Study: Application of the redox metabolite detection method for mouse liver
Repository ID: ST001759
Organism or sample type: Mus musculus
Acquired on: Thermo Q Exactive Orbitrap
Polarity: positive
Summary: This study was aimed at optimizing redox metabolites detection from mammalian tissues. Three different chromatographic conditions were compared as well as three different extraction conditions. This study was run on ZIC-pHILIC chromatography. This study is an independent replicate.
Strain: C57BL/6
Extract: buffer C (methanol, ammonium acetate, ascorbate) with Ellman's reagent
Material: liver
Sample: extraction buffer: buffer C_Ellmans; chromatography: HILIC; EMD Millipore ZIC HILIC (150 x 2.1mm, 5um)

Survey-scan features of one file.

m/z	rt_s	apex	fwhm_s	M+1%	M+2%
146.081	685	3.3e4	33	-	-
82.014	685	3.0e4	26	-	-
123.040	687	1.6e5	541	-	-
124.039	687	4.1e4	103	-	-
150.027	687	3.9e4	9	-	-
156.138	687	3.1e4	76	-	-
311.102	690	1.6e5	15	-	-
192.050	690	1.4e5	15	-	-
164.930	692	1.2e5	24	-	-
292.114	692	6.9e4	13	-	-
132.102	692	5.9e4	70	-	-
358.980	692	4.1e4	24	-	-
249.072	692	3.5e4	9	-	-
435.300	692	3.4e4	11	-	-
96.957	692	3.2e4	9	-	-
250.188	692	2.9e4	11	-	-
200.201	692	2.9e4	18	-	-
298.097	694	1.9e5	18	-	-
208.118	694	1.7e5	20	-	-
323.145	694	1.6e5	35	-	-
128.954	694	1.5e5	28	-	-
165.087	694	8.7e4	22	-	-
268.104	694	6.0e4	50	-	-
262.907	694	5.9e4	22	-	-
327.116	694	5.2e4	15	-	-
667.116	694	4.8e4	15	-	-
163.079	694	4.6e4	35	-	-
166.098	694	4.4e4	83	-	-
364.121	694	4.3e4	9	-	-
241.155	694	3.7e4	48	-	-
139.112	694	3.5e4	26	-	-
323.069	694	3.3e4	11	-	-
398.933	694	3.2e4	13	-	-
202.922	694	3.1e4	15	-	-
162.929	694	3.0e4	18	-	-
141.066	694	2.9e4	15	-	-
107.070	694	2.8e4	15	-	-
230.140	694	2.7e4	26	-	-
140.126	694	2.7e4	13	-	-
240.096	694	2.6e4	9	-	-
122.071	696	1.1e5	46	-	-
645.131	696	1.0e5	22	-	-
217.950	696	6.6e4	42	-	-
283.957	696	6.0e4	20	-	-
220.925	696	5.5e4	24	-	-
149.060	696	3.9e4	28	-	-
169.134	696	3.4e4	37	-	-
157.080	696	3.2e4	35	-	-
240.143	696	2.8e4	15	-	-
302.989	696	2.8e4	18	-	-
327.253	696	2.4e4	9	-	-
127.075	696	2.4e4	22	-	-
363.924	698	6.0e4	18	-	-
265.180	701	3.4e4	15	-	-
141.139	701	3.2e4	18	-	-
175.144	703	2.9e5	18	-	-
290.146	703	1.0e5	15	-	-
262.139	703	6.2e4	22	-	-
117.102	703	3.8e4	18	-	-
252.123	703	3.6e4	33	-	-
169.122	703	3.5e4	48	-	-
611.184	703	3.4e4	24	-	-
304.161	703	3.3e4	9	-	-
229.236	703	2.8e4	41	-	-
550.217	703	2.4e4	13	-	-
277.103	705	1.1e5	11	-	-
221.149	705	6.3e4	13	-	-
679.104	705	5.5e4	20	-	-
182.165	705	5.1e4	52	-	-
590.089	705	4.7e4	13	-	-
144.048	705	4.6e4	39	-	-
353.071	705	4.6e4	13	-	-
463.147	705	4.2e4	41	-	-
391.027	705	4.2e4	11	-	-
148.025	705	3.5e4	22	-	-
226.159	705	3.5e4	20	-	-
570.457	705	3.5e4	13	-	-
299.099	705	3.4e4	9	-	-
232.170	705	3.0e4	46	-	-
177.113	705	2.9e4	11	-	-
214.180	705	2.8e4	11	-	-
140.126	705	2.6e4	17	-	-
375.053	707	2.0e5	15	-	-
657.124	707	1.9e5	17	27	-
343.143	707	5.0e4	15	-	-
319.150	707	4.9e4	9	-	-
132.077	707	4.5e4	15	-	-
322.295	707	3.9e4	52	-	-
256.263	707	3.6e4	46	-	-
172.097	707	3.3e4	72	-	-
427.095	707	3.3e4	15	-	-
145.170	707	3.0e4	9	-	-
146.081	707	2.5e4	11	-	-
111.055	707	2.5e4	15	-	-
651.107	709	2.5e5	17	22	-
263.087	709	1.3e5	13	-	-
484.117	709	1.2e5	13	-	-
484.277	709	9.3e4	15	-	-
370.098	709	8.9e4	17	-	-
326.056	709	8.6e4	17	-	-
